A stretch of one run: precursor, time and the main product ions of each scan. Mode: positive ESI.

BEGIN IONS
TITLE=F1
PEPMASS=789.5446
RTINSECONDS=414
161.0937 4
207.1034 17
243.0701 5
279.0886 24
280.0849 7
297.0954 16
298.1124 6
393.1566 10
394.1663 5
505.2773 15
506.2806 7
561.3455 8
563.3470 5
565.2855 5
617.4068 29
618.3924 8
619.4097 4
673.4615 6
674.4678 11
675.4568 8
677.4281 15
678.4288 10
729.5287 35
730.5275 13
739.2388 5
786.5798 18
787.5870 7
789.5515 100
END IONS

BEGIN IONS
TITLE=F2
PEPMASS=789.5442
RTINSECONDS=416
235.1031 5
236.1063 5
261.0798 5
279.0893 41
280.0905 7
297.0995 12
353.1631 5
393.1521 7
450.2087 4
505.2791 14
506.2879 6
565.3104 4
617.4000 23
618.4088 9
619.4005 4
668.6161 4
673.4490 7
674.4601 13
675.4658 12
677.4227 12
678.4369 8
729.5289 43
730.5316 26
731.5397 5
785.5818 4
786.5864 19
787.5937 9
789.5499 100
END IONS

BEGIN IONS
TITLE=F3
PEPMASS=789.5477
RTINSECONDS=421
173.8448 9
205.0844 11
233.0821 15
251.0909 16
261.0810 11
279.0889 100
280.0929 10
297.1021 43
353.1556 10
361.2395 14
393.1559 7
491.2161 8
505.2781 21
525.4976 10
565.3023 9
617.4070 35
618.4050 21
651.3563 8
674.4613 11
677.4356 18
678.4402 19
679.4338 11
729.5327 28
730.5387 17
731.5394 12
786.6089 10
787.5975 12
789.5549 90
END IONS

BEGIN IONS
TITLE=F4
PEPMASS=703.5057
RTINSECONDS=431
226.9538 2
286.1517 3
304.1508 1
322.1596 1
349.1236 2
367.1442 2
368.1398 1
391.2780 1
447.9568 1
461.2542 3
462.2723 1
479.2615 10
480.2753 6
535.3328 1
579.9833 2
591.3904 32
592.3893 10
593.3749 2
647.4559 1
700.4614 1
703.5133 100
END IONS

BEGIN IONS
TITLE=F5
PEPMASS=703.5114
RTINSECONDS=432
190.1279 1
226.9479 2
263.1331 1
286.1448 3
322.1722 2
349.1317 2
350.1683 1
351.1618 1
367.1539 2
391.2911 1
405.1790 1
423.1967 1
434.2967 2
461.2659 1
462.2749 1
463.2540 1
479.2607 12
480.2725 4
481.2673 1
517.3162 1
579.9811 2
591.3887 37
592.3941 11
593.3965 2
647.4635 1
667.7428 1
700.3566 1
703.5137 100
END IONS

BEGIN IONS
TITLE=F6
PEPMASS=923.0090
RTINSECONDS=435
250.9109 14
299.9385 11
319.9425 23
321.9284 56
331.9838 11
339.9350 29
341.9409 18
342.9393 16
389.9397 13
433.9256 17
453.9535 23
454.9372 18
472.9523 12
523.9579 11
543.9684 21
545.9484 29
554.9491 17
565.9645 37
566.9548 28
657.9847 15
677.9717 100
678.9743 20
769.9590 16
789.9910 84
854.5923 11
920.8642 15
923.0046 67
END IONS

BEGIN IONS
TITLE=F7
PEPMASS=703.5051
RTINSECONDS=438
190.1242 12
216.0697 8
245.1215 8
280.1505 6
286.1492 20
304.1506 9
322.1636 36
323.1747 7
350.1642 25
368.1789 10
429.7837 9
434.2938 8
435.2991 9
462.2898 19
463.3034 7
467.9550 9
479.2688 25
546.4141 5
580.0063 15
591.3878 100
592.3893 43
593.4063 10
684.5015 10
END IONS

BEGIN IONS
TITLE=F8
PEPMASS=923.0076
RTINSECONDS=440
247.9379 8
256.9608 12
299.9233 11
319.9385 10
321.9313 26
341.9386 20
433.9404 28
451.9383 14
453.9553 34
454.9280 32
545.9601 15
546.9410 8
563.9996 14
565.9719 29
566.9685 11
655.9739 11
657.9620 15
658.9660 10
675.9678 11
677.9730 85
789.9900 98
790.9912 12
791.9967 8
920.6501 8
923.0075 100
END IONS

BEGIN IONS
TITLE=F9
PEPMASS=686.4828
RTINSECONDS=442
537.3862 94
666.4435 100
END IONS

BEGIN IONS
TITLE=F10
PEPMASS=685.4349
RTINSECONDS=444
685.4355 100
685.8251 1
END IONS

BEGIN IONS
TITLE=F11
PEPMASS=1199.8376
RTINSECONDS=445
537.3940 100
538.3973 32
539.3906 7
540.4037 2
685.4357 47
686.4383 18
687.4417 4
END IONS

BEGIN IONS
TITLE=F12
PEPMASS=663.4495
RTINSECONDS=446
327.0800 16
363.1764 4
383.1371 43
439.1972 78
440.2033 16
441.2029 5
495.2627 100
496.2595 39
497.2682 13
537.4047 15
538.4010 11
551.3190 41
552.3354 7
607.3963 13
608.3881 8
END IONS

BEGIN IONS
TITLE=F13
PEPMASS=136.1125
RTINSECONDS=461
120.0817 4
121.0889 23
134.0957 11
136.1148 100
END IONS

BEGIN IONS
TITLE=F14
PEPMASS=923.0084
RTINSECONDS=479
319.9351 20
321.9299 53
341.9472 24
342.9212 15
431.9467 25
433.9359 25
453.9493 41
531.2780 13
545.9437 32
546.9582 21
565.9648 16
566.9423 15
637.9495 18
677.9736 73
678.9908 18
784.2899 21
789.9909 100
790.9987 22
795.4871 20
859.6484 19
919.6459 27
923.0151 80
END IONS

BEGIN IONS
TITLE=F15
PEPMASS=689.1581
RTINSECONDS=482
209.0289 6
343.0237 8
356.0760 4
359.0286 6
360.0260 8
431.0907 6
686.4747 8
687.4940 7
689.1546 100
END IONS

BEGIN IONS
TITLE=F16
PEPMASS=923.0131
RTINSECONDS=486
250.9115 13
319.9396 17
321.9300 31
339.9399 10
342.9257 18
348.9605 16
359.9413 16
451.9605 23
543.9461 21
546.9639 14
565.9618 48
643.4432 14
655.9722 17
657.9738 28
659.9556 16
677.9712 83
678.9816 12
789.9929 100
923.0102 92
END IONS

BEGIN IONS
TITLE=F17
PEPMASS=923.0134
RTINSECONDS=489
320.9190 16
321.9226 37
431.9406 12
433.9471 29
453.9486 19
454.9315 18
474.1933 18
545.9581 29
565.9600 33
566.9594 17
657.9785 15
677.9908 31
678.9972 22
789.9924 100
790.9904 39
918.6620 17
923.0065 92
END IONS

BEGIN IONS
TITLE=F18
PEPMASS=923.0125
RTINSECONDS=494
250.9060 15
312.1190 10
321.9166 20
359.9421 15
431.9366 10
433.9256 10
451.9363 10
453.9575 17
454.9641 10
543.9619 9
545.9751 20
565.9564 22
566.9240 20
657.9612 13
677.9749 63
678.9600 13
789.9865 94
923.0164 100
END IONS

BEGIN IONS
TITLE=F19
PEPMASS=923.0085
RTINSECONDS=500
176.9847 21
247.9355 26
250.9315 18
319.9409 14
321.9280 45
451.9501 43
454.9379 17
461.0219 15
545.9503 26
565.9631 22
566.9617 22
603.3047 21
657.9811 15
677.9744 69
678.9948 21
789.9863 100
923.0186 94
END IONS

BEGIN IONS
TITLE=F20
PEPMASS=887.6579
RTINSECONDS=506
393.1453 8
440.1702 6
477.2228 8
551.2766 16
552.2693 5
663.4051 34
664.4103 10
701.4501 6
775.5414 48
776.5284 22
829.6740 6
887.6558 100
END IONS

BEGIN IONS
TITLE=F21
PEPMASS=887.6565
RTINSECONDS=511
421.1364 3
477.2164 3
533.2745 6
551.2758 17
552.2897 5
553.2814 4
589.3535 3
646.3929 3
663.4057 19
664.3970 10
665.4142 5
748.6346 3
775.5327 28
776.5348 18
777.5276 5
795.1257 5
831.5842 3
887.6544 100
END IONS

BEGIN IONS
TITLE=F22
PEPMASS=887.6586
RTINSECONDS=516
158.9642 1
216.9236 2
226.9458 1
365.0842 1
421.1423 3
422.1780 1
439.1572 2
477.2107 3
533.2722 7
534.2670 2
535.2833 2
551.2784 14
552.2831 4
589.3243 2
590.3386 1
607.3450 2
645.3964 5
646.4014 1
663.4010 28
664.4096 8
665.4014 2
719.4646 1
775.5296 33
776.5301 14
777.5389 6
831.5860 1
832.5918 1
887.6552 100
END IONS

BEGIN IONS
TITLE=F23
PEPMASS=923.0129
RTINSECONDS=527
238.9601 5
247.9331 10
250.9119 9
268.9297 7
319.9327 9
320.9180 6
321.9247 27
339.9417 8
341.9379 10
431.9473 11
433.9434 20
451.9466 11
453.9499 22
454.9297 8
473.9535 5
543.9598 7
545.9562 19
546.9653 6
563.9556 8
565.9628 37
566.9631 10
657.9744 9
675.9824 14
677.9768 78
678.9714 18
789.9854 100
790.9932 10
923.0118 98
END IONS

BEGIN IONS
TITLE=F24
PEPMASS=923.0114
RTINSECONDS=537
247.9289 5
250.9107 6
299.9283 6
319.9331 13
320.9193 11
321.9283 21
339.9394 6
341.9360 9
413.9308 5
431.9517 7
433.9426 16
451.9553 6
453.9460 15
454.9424 8
523.9516 9
543.9588 9
545.9532 13
563.9665 8
565.9645 37
566.9485 7
655.9705 6
657.9736 12
675.9797 11
677.9769 53
678.9706 14
789.9878 90
790.9882 19
923.0087 100
END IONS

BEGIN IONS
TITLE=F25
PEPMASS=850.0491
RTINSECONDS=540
247.9384 4
543.9521 6
563.9443 7
643.1456 7
655.9698 10
675.9729 12
807.9962 100
808.9971 16
END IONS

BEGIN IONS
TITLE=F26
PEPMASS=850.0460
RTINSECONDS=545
319.9270 8
320.9296 5
471.9716 5
500.9917 6
523.9521 6
543.9540 5
563.9804 6
629.6375 7
632.0231 7
655.9478 6
675.9736 14
676.9686 4
694.0063 4
721.0100 7
807.9996 100
809.0033 17
810.0035 9
END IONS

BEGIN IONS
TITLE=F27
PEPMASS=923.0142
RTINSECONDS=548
247.9300 6
256.9713 5
259.9391 6
319.9344 14
320.9149 7
321.9304 25
339.9378 9
341.9390 13
411.9406 7
431.9472 10
433.9417 11
453.9484 14
454.9320 12
525.9598 5
543.9576 11
545.9601 10
563.9577 6
565.9582 32
566.9534 6
655.9784 5
657.9753 6
675.9830 6
677.9750 81
678.9711 10
789.9872 86
790.9909 17
807.9974 6
923.0094 100
END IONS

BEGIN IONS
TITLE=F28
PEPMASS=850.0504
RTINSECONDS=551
319.9245 9
328.9649 4
411.9365 4
431.9395 6
523.9528 7
543.9479 14
563.9638 7
583.9912 4
602.6763 6
655.9703 5
675.9761 14
677.0117 5
694.0113 4
696.0045 5
788.0031 8
807.9995 100
809.0082 22
END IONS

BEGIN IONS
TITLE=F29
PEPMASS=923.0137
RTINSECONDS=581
245.9317 7
249.9357 5
250.9134 8
299.9296 5
319.9369 10
321.9313 29
339.9377 10
341.9335 8
411.9407 6
431.9471 10
433.9423 10
451.9510 8
453.9494 19
454.9341 13
543.9543 7
545.9594 18
563.9631 8
565.9598 41
566.9543 6
655.9656 9
657.9709 11
675.9724 9
677.9751 72
678.9797 17
789.9864 91
790.9910 16
808.0087 8
923.0088 100
END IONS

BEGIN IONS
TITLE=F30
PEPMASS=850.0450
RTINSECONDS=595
359.9403 9
411.9309 13
451.9635 5
563.9664 17
583.9678 6
613.3339 8
656.0127 7
675.9789 42
676.9830 8
695.9815 10
808.0038 100
809.0001 17
END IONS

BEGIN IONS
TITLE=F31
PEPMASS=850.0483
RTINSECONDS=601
319.9386 4
320.9092 7
431.9477 5
432.9453 7
451.9486 7
523.0867 5
523.9473 13
543.9588 9
561.9700 7
563.9669 6
635.9756 11
675.9863 24
676.9815 6
695.9800 4
790.0027 4
807.9996 100
808.9978 16
END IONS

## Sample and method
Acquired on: micrOTOF-Q II
Preparation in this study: Swabs soaked in ethyl acetate used to sample plant surfaces and soil; extracts analysed by LC-MS on a micrOTOF-Q II.
Run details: run type: standard; material: standard mix in methanol; dose: 10 uM
Project: Tomato Plant 3D Swabs with controls
Tags: plants, microbiome, soil
